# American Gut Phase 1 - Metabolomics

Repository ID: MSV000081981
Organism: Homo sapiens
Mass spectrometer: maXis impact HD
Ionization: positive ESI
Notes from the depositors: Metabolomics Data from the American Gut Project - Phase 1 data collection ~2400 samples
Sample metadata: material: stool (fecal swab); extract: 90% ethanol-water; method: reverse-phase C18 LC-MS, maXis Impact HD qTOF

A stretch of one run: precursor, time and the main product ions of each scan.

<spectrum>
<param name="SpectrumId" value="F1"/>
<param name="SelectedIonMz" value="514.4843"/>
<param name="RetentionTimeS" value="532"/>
<mz>141.0161 224.2337 242.2446 243.2506 259.1984 270.2751 332.2247 350.3383 448.4586 466.4592 478.4616 496.4205 496.4771 497.4715 511.3848 511.4362 512.4328 512.5067</mz>
<int>101 296 125 125 95 98 137 98 119 113 168 153 999 431 95 147 122 98</int>
</spectrum>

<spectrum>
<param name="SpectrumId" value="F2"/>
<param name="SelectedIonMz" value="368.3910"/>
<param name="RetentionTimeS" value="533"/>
<mz>81.0695 105.0684 163.0796 178.8961 183.1888 184.1716 197.0834 201.1998 219.1694 223.1158 256.2618 322.2463 327.2857 349.3146 350.3260 366.3736 368.3886</mz>
<int>55 33 50 62 28 39 29 39 29 46 70 65 46 59 62 70 999</int>
</spectrum>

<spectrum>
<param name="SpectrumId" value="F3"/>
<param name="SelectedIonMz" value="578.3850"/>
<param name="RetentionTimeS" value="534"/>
<mz>130.0512 151.0770 162.0236 164.0294 175.1311 183.0483 183.1543 233.1729 270.0761 300.0958 312.0912 415.3584 416.3675 477.3914 575.3708 575.4145 576.4193 576.4938</mz>
<int>819 300 257 133 136 213 121 142 158 356 507 999 241 152 127 182 192 167</int>
</spectrum>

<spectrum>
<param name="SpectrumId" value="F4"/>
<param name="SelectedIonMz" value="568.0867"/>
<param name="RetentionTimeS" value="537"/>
<mz>108.0842 117.0919 146.1107 147.1110 160.1437 175.1327 177.1145 233.1790 281.2962 282.2786 283.2868 299.3061 310.3094 311.3138 327.3350 565.3334 565.5787 566.5726</mz>
<int>113 661 210 107 125 999 139 252 288 694 113 151 741 353 202 148 572 314</int>
</spectrum>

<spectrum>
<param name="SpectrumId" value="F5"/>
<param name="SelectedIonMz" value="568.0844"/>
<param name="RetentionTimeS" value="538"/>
<mz>87.0414 101.0949 115.0763 117.0907 175.1323 233.1723 281.2935 282.2132 282.2783 283.2853 291.2178 299.3029 309.3269 310.3074 311.3170 327.3313 565.5679 566.5693</mz>
<int>114 190 339 631 739 200 208 138 999 384 211 219 138 785 317 119 541 287</int>
</spectrum>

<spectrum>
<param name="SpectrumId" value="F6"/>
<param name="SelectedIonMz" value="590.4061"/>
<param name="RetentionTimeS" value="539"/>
<mz>117.0905 146.1154 157.0205 168.0705 186.1210 215.1445 233.1764 270.1501 301.6963 305.8681 310.3051 311.3009 348.2534 419.1262 531.2408 587.3875 587.5502 588.8821</mz>
<int>642 393 440 440 750 607 488 452 428 416 999 428 535 547 428 428 523 488</int>
</spectrum>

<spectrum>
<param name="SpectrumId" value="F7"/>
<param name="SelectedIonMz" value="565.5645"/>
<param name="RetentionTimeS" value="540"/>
<mz>115.0741 117.0908 146.1115 175.1310 204.1575 233.1722 281.2940 282.2791 283.2832 291.2197 299.3062 309.3263 310.3104 311.2859 311.3161 327.3381 562.3253 565.5698</mz>
<int>77 316 79 231 70 103 108 752 207 114 179 121 687 93 187 115 138 999</int>
</spectrum>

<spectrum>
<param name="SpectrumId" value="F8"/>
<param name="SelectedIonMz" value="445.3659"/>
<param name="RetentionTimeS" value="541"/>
<mz>95.0919 125.1364 133.0894 138.0646 139.0749 165.0934 191.1055 193.0826 204.1134 233.2336 289.2807 307.3001 362.2898 417.3711 427.3522 443.2909 443.3406 445.3675</mz>
<int>174 174 231 164 723 338 164 190 164 174 210 645 220 338 451 405 748 999</int>
</spectrum>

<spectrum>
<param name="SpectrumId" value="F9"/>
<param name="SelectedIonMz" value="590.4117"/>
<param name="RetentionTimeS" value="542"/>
<mz>117.0924 128.8530 282.1581 310.3070 311.2988 324.2359 334.2418 344.1754 352.2500 355.3329 366.2733 419.1259 445.2976 582.0667 587.3199 587.5502 587.9751 588.5558</mz>
<int>224 138 134 999 119 134 130 119 186 153 220 171 123 145 134 898 153 947</int>
</spectrum>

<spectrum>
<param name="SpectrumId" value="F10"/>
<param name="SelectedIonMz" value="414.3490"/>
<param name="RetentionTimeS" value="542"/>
<mz>83.0837 112.0748 119.0873 123.1190 149.1342 150.0686 151.0754 152.0813 153.0589 175.0768 177.0896 187.1347 191.1075 205.1205 207.1078 219.0717 412.4051 414.3513</mz>
<int>55 76 110 62 57 287 960 225 68 89 215 57 453 160 87 57 57 999</int>
</spectrum>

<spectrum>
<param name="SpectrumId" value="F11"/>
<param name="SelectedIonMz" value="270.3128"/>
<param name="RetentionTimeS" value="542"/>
<mz>85.1024 167.1412 188.0460 191.1758 224.1727 229.1454 270.3152</mz>
<int>52 36 52 54 50 45 999</int>
</spectrum>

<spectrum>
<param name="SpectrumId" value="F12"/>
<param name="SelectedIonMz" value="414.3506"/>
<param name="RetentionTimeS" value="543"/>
<mz>111.1224 122.0716 135.0792 145.0653 150.0681 151.0754 152.0807 165.0984 176.0835 177.0728 177.0957 191.1027 298.1491 330.2663 371.2213 412.2166 412.3885 414.3503</mz>
<int>42 53 41 37 46 610 132 54 58 67 45 174 39 37 40 42 47 999</int>
</spectrum>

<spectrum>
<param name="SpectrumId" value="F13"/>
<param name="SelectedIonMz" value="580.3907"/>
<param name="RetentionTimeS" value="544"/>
<mz>95.0830 115.0738 117.0915 141.1268 227.1953 244.1673 280.2678 282.2783 283.2802 310.3051 324.2951 346.2136 351.2436 535.5045 537.5454 545.3591 563.5157 580.3907</mz>
<int>129 109 201 146 134 188 87 203 87 181 201 104 84 129 114 124 174 999</int>
</spectrum>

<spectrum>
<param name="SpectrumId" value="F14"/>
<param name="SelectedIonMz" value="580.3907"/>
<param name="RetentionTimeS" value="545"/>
<mz>117.0922 118.0934 132.1013 175.1312 189.1659 195.1276 201.1286 255.2292 282.2863 291.2166 308.3087 324.2924 325.1187 380.3343 466.7358 577.9090 578.4498 580.3884</mz>
<int>136 95 95 291 101 93 95 150 204 109 158 212 109 95 98 122 112 999</int>
</spectrum>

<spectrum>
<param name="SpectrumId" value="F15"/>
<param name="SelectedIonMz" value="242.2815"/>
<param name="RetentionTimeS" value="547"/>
<mz>85.1020 99.1144 187.2346 196.2102 210.0654 213.0874 242.2830</mz>
<int>121 23 33 27 28 17 999</int>
</spectrum>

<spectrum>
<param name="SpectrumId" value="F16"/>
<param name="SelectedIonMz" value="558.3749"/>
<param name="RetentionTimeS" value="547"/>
<mz>87.0422 117.0714 124.0887 145.0791 163.0417 170.1009 175.1373 190.9023 203.1294 328.2110 428.9877 429.3758 451.2690 537.4991 555.4284 556.3691 556.5377 558.3754</mz>
<int>295 150 709 156 140 156 435 156 145 145 145 140 166 210 236 548 166 999</int>
</spectrum>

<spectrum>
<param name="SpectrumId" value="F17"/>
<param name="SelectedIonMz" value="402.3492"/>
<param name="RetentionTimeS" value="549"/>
<mz>121.0696 123.0505 136.0534 136.0796 137.0606 138.0700 139.0687 149.0635 150.0670 163.0779 177.0926 178.0914 184.0872 191.1059 205.1237 399.2311 400.3111 402.3499</mz>
<int>14 18 68 16 312 131 20 24 66 29 191 27 14 23 20 14 35 999</int>
</spectrum>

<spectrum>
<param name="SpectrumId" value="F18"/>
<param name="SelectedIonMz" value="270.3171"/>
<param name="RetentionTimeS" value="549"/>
<mz>85.1028 99.1173 113.1341 140.0403 171.0825 207.1812 270.3171</mz>
<int>70 65 60 70 75 60 999</int>
</spectrum>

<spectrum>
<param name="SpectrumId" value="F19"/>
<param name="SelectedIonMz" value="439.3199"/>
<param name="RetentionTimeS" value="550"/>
<mz>87.0444 98.9843 100.9904 102.9953 107.9737 116.9973 118.9979 173.0210 182.9248 185.1312 192.0375 321.9979 350.7786 379.2128 436.3754 437.1981 437.2482 439.3175</mz>
<int>43 999 57 44 62 43 39 365 44 44 37 40 39 43 40 55 68 475</int>
</spectrum>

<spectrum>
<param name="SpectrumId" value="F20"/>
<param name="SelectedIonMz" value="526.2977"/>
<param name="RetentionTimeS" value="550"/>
<mz>130.0197 131.0521 152.9590 238.9864 244.9956 271.0079 280.9799 286.9963 411.1209 449.2697 467.2659 485.2772 486.3684 510.4876 523.6072 523.7528 524.4224 526.2958</mz>
<int>99 96 110 123 132 123 91 93 102 104 129 132 137 277 999 99 110 689</int>
</spectrum>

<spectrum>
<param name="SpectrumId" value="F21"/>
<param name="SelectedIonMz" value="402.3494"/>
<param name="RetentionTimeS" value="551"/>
<mz>109.0682 121.0650 123.0447 136.0512 137.0599 138.0678 149.0580 150.0681 152.0810 163.0751 173.0940 177.0915 178.0960 191.1072 192.1087 205.1249 262.1903 402.3496</mz>
<int>8 8 8 80 243 123 10 38 8 32 10 195 31 28 20 12 7 999</int>
</spectrum>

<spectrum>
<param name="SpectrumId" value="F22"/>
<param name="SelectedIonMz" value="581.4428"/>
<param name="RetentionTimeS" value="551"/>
<mz>214.1461 223.0678 234.9871 255.7590 296.2509 303.2949 325.2972 367.3608 368.3825 371.2408 413.0941 564.5294 578.4971 579.2479 579.5496 579.6002 579.8807 581.4406</mz>
<int>19 22 24 25 40 22 32 47 22 20 35 35 20 42 36 29 23 999</int>
</spectrum>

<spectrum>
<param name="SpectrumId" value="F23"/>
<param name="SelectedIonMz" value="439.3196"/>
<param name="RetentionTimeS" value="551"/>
<mz>98.9823 100.9884 107.9673 109.1042 140.0086 173.0203 253.1038 322.3545 377.2072 423.3339 425.3090 435.4652 437.1829 437.2385 437.4102 437.4861 439.3187</mz>
<int>691 138 69 71 66 150 57 54 44 59 61 47 113 152 84 84 999</int>
</spectrum>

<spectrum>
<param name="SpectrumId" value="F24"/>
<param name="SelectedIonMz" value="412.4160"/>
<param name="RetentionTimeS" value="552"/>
<mz>83.0115 95.0872 145.0990 151.0740 165.1630 173.1046 175.0758 190.9025 193.1943 202.1618 210.0879 220.8772 338.3347 340.3654 397.1555 409.3785 410.4787 412.4187</mz>
<int>53 56 80 98 80 74 72 45 69 69 58 74 53 50 48 61 331 999</int>
</spectrum>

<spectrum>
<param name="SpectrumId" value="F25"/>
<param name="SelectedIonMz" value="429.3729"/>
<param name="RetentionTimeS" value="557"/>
<mz>81.0724 149.1024 151.0755 163.1127 164.0827 165.0905 166.0958 167.0709 176.0843 177.0912 191.1058 200.1241 205.1194 219.1348 247.1658 427.3052 427.3530 429.3705</mz>
<int>55 62 104 75 48 999 87 92 78 72 170 47 56 71 65 397 83 961</int>
</spectrum>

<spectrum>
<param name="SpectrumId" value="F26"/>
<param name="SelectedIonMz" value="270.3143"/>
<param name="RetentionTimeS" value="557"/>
<mz>85.1013 193.1908 212.2368 225.1956 226.2439 227.2215 242.1106 254.0608 270.3151</mz>
<int>99 40 29 36 32 27 23 28 999</int>
</spectrum>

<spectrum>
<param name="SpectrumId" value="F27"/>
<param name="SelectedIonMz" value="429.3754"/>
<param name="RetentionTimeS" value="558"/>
<mz>151.0769 163.1139 164.0841 165.0909 167.0690 175.1111 177.0907 187.1127 189.0899 205.1227 207.1066 219.1362 247.1631 261.1841 427.2593 427.3053 427.3553 429.3724</mz>
<int>192 138 105 815 167 81 227 76 88 129 73 73 67 79 94 473 108 999</int>
</spectrum>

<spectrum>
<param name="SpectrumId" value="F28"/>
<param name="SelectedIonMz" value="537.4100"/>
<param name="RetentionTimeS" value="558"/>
<mz>87.0406 95.0826 169.1019 172.0894 197.1279 228.1982 243.1552 267.1629 282.2831 283.2849 297.0980 302.7106 302.9647 367.1335 534.1211 534.3502 535.3345 537.4129</mz>
<int>60 60 66 78 57 73 78 96 738 142 69 69 76 64 57 110 78 999</int>
</spectrum>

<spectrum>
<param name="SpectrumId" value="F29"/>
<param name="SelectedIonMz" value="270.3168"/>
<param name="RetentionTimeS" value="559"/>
<mz>85.1038 113.1309 186.2291 202.0814 227.2510 231.0598 268.2165 270.3162</mz>
<int>30 37 30 28 24 45 28 999</int>
</spectrum>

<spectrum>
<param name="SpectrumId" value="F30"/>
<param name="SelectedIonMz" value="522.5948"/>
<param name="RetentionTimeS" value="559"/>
<mz>84.0454 85.0481 98.9705 153.1245 190.9075 203.1744 215.1746 227.1994 242.2922 270.3207 285.1871 291.1617 407.6964 479.3192 519.5450 520.4851 520.5829 522.5956</mz>
<int>43 43 91 45 55 45 51 51 50 91 45 53 45 51 56 56 65 999</int>
</spectrum>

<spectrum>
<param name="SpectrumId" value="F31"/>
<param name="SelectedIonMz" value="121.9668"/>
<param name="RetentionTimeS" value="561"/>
<mz>121.9664 122.0722 122.0977</mz>
<int>999 48 45</int>
</spectrum>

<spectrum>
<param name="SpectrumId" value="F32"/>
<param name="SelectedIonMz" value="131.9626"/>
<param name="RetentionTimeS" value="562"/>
<mz>79.0017 86.0952 121.9670 131.9637</mz>
<int>57 138 999 283</int>
</spectrum>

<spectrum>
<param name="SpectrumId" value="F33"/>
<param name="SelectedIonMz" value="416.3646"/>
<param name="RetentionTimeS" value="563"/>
<mz>90.9778 101.0780 124.0833 125.0806 149.0925 150.0691 151.0752 152.0843 161.0599 163.1137 178.0972 191.1070 192.1106 205.1062 205.1268 205.1666 414.4097 416.3687</mz>
<int>41 66 49 47 55 227 897 75 69 49 79 198 44 69 99 50 55 999</int>
</spectrum>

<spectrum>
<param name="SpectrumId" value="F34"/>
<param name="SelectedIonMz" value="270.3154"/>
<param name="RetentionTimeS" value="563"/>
<mz>85.1021 86.1055 102.0889 161.1332 185.0302 245.7509 268.2665 270.3142</mz>
<int>27 33 24 37 23 53 30 999</int>
</spectrum>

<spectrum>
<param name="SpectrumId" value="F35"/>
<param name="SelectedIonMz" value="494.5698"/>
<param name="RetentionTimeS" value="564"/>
<mz>87.0435 98.9839 113.0614 137.0034 187.0316 188.0400 215.1758 240.2364 263.2644 267.1711 367.3329 435.3681 435.5317 449.3811 453.3230 454.1823 473.3529 494.5683</mz>
<int>28 149 32 33 82 39 27 27 35 34 28 57 27 33 48 31 27 999</int>
</spectrum>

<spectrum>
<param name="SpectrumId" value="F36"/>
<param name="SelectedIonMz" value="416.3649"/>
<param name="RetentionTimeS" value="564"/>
<mz>135.0800 150.0679 151.0756 152.0800 164.0803 177.0923 191.1074 205.1204 416.3659</mz>
<int>46 85 830 75 28 145 177 34 999</int>
</spectrum>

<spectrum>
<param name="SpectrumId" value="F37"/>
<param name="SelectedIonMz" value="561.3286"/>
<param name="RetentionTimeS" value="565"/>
<mz>151.0720 212.0894 268.0238 282.2831 285.2988 299.3068 309.3233 310.2289 310.3116 415.3550 416.3681 515.3134 516.3395 558.5331 559.3258 559.3857 559.5322 561.3211</mz>
<int>107 61 59 415 103 59 109 61 222 115 65 168 59 125 127 534 121 999</int>
</spectrum>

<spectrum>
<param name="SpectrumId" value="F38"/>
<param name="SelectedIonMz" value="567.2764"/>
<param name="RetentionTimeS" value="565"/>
<mz>105.0774 281.2941 282.2811 283.2870 299.3130 305.7682 309.3236 310.3116 311.3218 316.2973 327.3374 438.3459 439.3505 549.6799 564.4460 564.5006 565.4940 565.5704</mz>
<int>58 54 608 160 104 57 131 510 54 57 87 999 322 61 57 333 157 426</int>
</spectrum>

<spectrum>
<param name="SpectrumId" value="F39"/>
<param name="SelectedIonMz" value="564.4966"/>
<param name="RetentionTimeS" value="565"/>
<mz>97.1022 281.2985 282.2802 282.3547 283.2860 299.3079 309.3237 310.3122 327.3375 399.2622 410.2940 438.3476 439.3562 515.3309 547.4129 561.3177 561.3833 562.3299</mz>
<int>66 190 614 78 158 328 328 999 291 66 78 855 147 149 87 385 133 151</int>
</spectrum>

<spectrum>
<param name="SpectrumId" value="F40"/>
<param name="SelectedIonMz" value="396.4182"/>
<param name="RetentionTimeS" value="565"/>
<mz>116.1071 133.0872 145.0754 159.1084 175.1115 184.9133 227.2117 229.2351 233.1885 284.2634 284.2914 297.2364 299.1735 330.9842 380.3297 394.2161 394.2904 396.4187</mz>
<int>45 47 28 51 32 41 44 31 32 41 39 26 59 35 31 47 28 999</int>
</spectrum>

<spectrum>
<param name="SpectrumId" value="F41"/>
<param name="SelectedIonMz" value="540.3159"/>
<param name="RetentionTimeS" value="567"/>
<mz>87.0426 252.2690 253.2729 270.2823 272.2560 282.2819 283.2788 464.2678 481.2796 506.4902 517.2953 524.4413 524.5038 525.5060 537.5451 537.6081 538.5251 540.3131</mz>
<int>118 527 124 303 146 187 115 102 142 201 120 147 999 260 138 113 179 547</int>
</spectrum>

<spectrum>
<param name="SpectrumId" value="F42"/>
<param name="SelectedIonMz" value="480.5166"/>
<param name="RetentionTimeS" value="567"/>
<mz>91.0532 99.1183 124.9346 138.1233 256.2651 283.1647 284.3007 311.1336 311.2102 331.0393 357.9860 421.1782 432.3604 433.3714 435.3548 477.2668 478.3978 480.5132</mz>
<int>83 105 70 105 131 109 70 128 67 86 112 80 51 73 54 105 57 999</int>
</spectrum>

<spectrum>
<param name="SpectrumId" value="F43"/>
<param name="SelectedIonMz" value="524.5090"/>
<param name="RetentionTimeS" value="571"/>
<mz>95.0860 109.1055 133.0846 177.1125 189.1257 190.8963 264.2675 270.3098 282.2786 283.2608 357.1567 371.8731 480.3288 495.2372 506.4956 507.4902 522.5103 522.5998</mz>
<int>33 39 44 37 34 61 280 52 74 31 37 35 41 32 107 67 37 999</int>
</spectrum>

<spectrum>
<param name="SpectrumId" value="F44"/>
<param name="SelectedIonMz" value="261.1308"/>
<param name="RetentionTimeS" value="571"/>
<mz>145.0752 176.0306 261.1302</mz>
<int>62 68 999</int>
</spectrum>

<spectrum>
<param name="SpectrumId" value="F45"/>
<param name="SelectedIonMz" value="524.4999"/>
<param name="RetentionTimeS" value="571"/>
<mz>123.0463 177.1123 190.9072 233.0782 236.2362 264.2718 265.2794 282.2769 283.2758 482.9647 488.4883 506.4916 507.5040 522.3221 522.4639 522.5071 522.5974 522.8152</mz>
<int>34 36 56 31 41 276 79 66 33 33 38 342 177 54 38 47 999 41</int>
</spectrum>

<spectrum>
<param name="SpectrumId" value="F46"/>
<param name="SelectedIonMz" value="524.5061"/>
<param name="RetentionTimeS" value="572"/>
<mz>89.0629 190.9025 252.2686 262.0804 264.2694 265.2754 270.3187 276.1307 282.2793 338.1769 504.5298 506.4302 506.4916 507.4967 508.5004 522.3870 522.5114 522.5963</mz>
<int>37 92 33 38 490 111 43 34 122 32 43 32 121 42 38 37 36 999</int>
</spectrum>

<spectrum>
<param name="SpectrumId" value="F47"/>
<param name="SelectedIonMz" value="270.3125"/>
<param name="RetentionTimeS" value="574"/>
<mz>85.1024 270.3159</mz>
<int>21 999</int>
</spectrum>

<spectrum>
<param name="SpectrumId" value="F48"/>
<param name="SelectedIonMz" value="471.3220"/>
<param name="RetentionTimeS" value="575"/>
<mz>81.0677 98.9848 149.1414 172.0838 311.3026 325.2848 351.1771 381.3437 408.2374 410.1840 425.3325 432.9652 433.4241 468.5525 469.3004 469.3743</mz>
<int>999 677 523 430 477 261 261 261 261 354 261 261 338 338 523 261</int>
</spectrum>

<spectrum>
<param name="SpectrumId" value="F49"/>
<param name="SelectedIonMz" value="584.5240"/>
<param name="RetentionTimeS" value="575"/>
<mz>191.1822 252.2703 254.2545 265.2559 270.2802 283.2628 284.2654 476.4833 506.4922 524.5040 525.5036 558.0283 566.5123 567.5226 581.2749 582.3554 582.8668 584.5310</mz>
<int>102 672 132 291 99 283 99 112 167 999 129 110 431 255 121 228 423 555</int>
</spectrum>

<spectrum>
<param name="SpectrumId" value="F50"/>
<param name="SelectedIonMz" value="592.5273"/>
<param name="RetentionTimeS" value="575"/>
<mz>90.0644 99.0820 218.9226 219.0289 310.3073 339.3342 348.2545 448.2313 555.3776 555.4344 573.5045 588.6597 589.3567 589.3922 589.5547 590.0721 590.4114 592.5250</mz>
<int>62 58 58 53 93 58 60 58 58 296 65 58 229 174 56 89 78 999</int>
</spectrum>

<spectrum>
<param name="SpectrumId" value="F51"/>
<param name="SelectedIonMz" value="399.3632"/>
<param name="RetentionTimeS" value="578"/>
<mz>97.0661 161.1186 195.1109 199.1533 205.1845 214.9881 221.2281 233.2268 239.9933 242.2933 298.2455 299.1582 332.2208 346.7957 381.3446 396.3419 397.1437 399.3597</mz>
<int>159 63 63 82 58 84 63 58 58 87 68 58 63 82 75 72 58 999</int>
</spectrum>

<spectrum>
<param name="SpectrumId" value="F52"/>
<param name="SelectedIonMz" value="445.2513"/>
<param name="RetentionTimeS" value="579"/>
<mz>84.0434 90.9766 165.0909 175.0767 183.0579 193.1568 203.1129 234.1155 385.3399 393.0087 399.2367 401.3386 401.9888 417.3694 418.3912 443.2096 443.2829 443.3316</mz>
<int>257 190 200 257 238 343 390 190 247 333 742 219 200 219 190 247 714 999</int>
</spectrum>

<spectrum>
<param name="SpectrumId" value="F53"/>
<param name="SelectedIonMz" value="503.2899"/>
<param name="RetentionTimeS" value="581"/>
<mz>90.9760 190.8947 203.2245 223.1163 266.0767 283.1555 295.1873 357.2848 401.2400 411.2724 433.2240 449.8849 457.2838 459.2116 499.5821 500.4338 500.8585 501.3541</mz>
<int>290 246 152 159 174 159 159 217 210 159 138 282 391 196 196 239 145 999</int>
</spectrum>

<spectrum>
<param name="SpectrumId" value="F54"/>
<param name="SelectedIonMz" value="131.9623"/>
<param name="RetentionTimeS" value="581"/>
<mz>86.0956 98.0149 100.0136 121.8877 121.9658 131.9633</mz>
<int>105 37 43 40 999 393</int>
</spectrum>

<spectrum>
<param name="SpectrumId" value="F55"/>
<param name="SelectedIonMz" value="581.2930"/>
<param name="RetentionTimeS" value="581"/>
<mz>95.0904 185.1735 241.8203 283.2616 299.2928 310.3191 415.2710 451.3599 452.3253 452.3648 453.3642 454.3768 455.3743 553.4149 567.4832 579.2435 579.3190 581.2878</mz>
<int>78 76 74 71 62 58 65 71 96 999 419 71 76 62 74 76 65 256</int>
</spectrum>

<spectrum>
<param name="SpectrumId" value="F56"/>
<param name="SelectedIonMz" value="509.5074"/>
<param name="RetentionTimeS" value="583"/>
<mz>91.0417 145.1010 178.0477 226.2145 253.2668 254.2455 254.9418 255.2568 271.2747 282.2791 283.2849 299.3014 300.3186 310.3212 506.5712 507.3016 507.3299 509.5033</mz>
<int>80 82 85 134 385 557 90 254 352 547 275 167 87 98 85 82 113 999</int>
</spectrum>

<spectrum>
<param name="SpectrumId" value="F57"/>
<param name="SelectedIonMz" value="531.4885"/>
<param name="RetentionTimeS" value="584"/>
<mz>127.1031 149.0583 158.9522 242.2728 245.7976 249.1698 277.2321 295.1225 339.2022 381.8002 482.4818 508.2245 510.4980 515.5174 528.5388 529.2504 529.4009 531.4873</mz>
<int>64 43 40 62 48 59 38 45 45 48 59 50 59 41 45 50 47 999</int>
</spectrum>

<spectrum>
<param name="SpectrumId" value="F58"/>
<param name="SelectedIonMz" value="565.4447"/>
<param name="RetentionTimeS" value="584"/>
<mz>264.2712 281.3094 282.2783 284.2939 299.3055 310.3087 311.3152 327.3369 463.4498 516.3220 529.6703 547.4015 562.1550 562.2451 562.3284 562.4001 563.3842 565.4378</mz>
<int>84 68 299 119 152 191 84 210 84 77 68 77 89 149 170 121 201 999</int>
</spectrum>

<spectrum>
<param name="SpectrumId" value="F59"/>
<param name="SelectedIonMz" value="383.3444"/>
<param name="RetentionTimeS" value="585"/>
<mz>80.9507 87.0421 142.1248 167.1015 172.0984 186.1216 187.1223 211.1224 213.1450 216.9237 254.9861 286.9470 321.2083 338.3492 368.3177 381.1848 381.3229 383.3437</mz>
<int>122 89 110 54 164 125 285 184 68 56 59 59 98 89 65 65 59 999</int>
</spectrum>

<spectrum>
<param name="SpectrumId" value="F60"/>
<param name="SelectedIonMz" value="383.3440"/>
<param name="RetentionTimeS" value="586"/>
<mz>112.0646 173.0924 173.1060 179.1443 186.1142 187.1223 188.1270 199.1236 203.7910 213.1357 242.1770 271.1338 292.9528 299.2244 323.1511 338.3387 381.3191 383.3423</mz>
<int>73 61 80 75 216 323 112 61 92 90 68 119 83 66 78 170 117 999</int>
</spectrum>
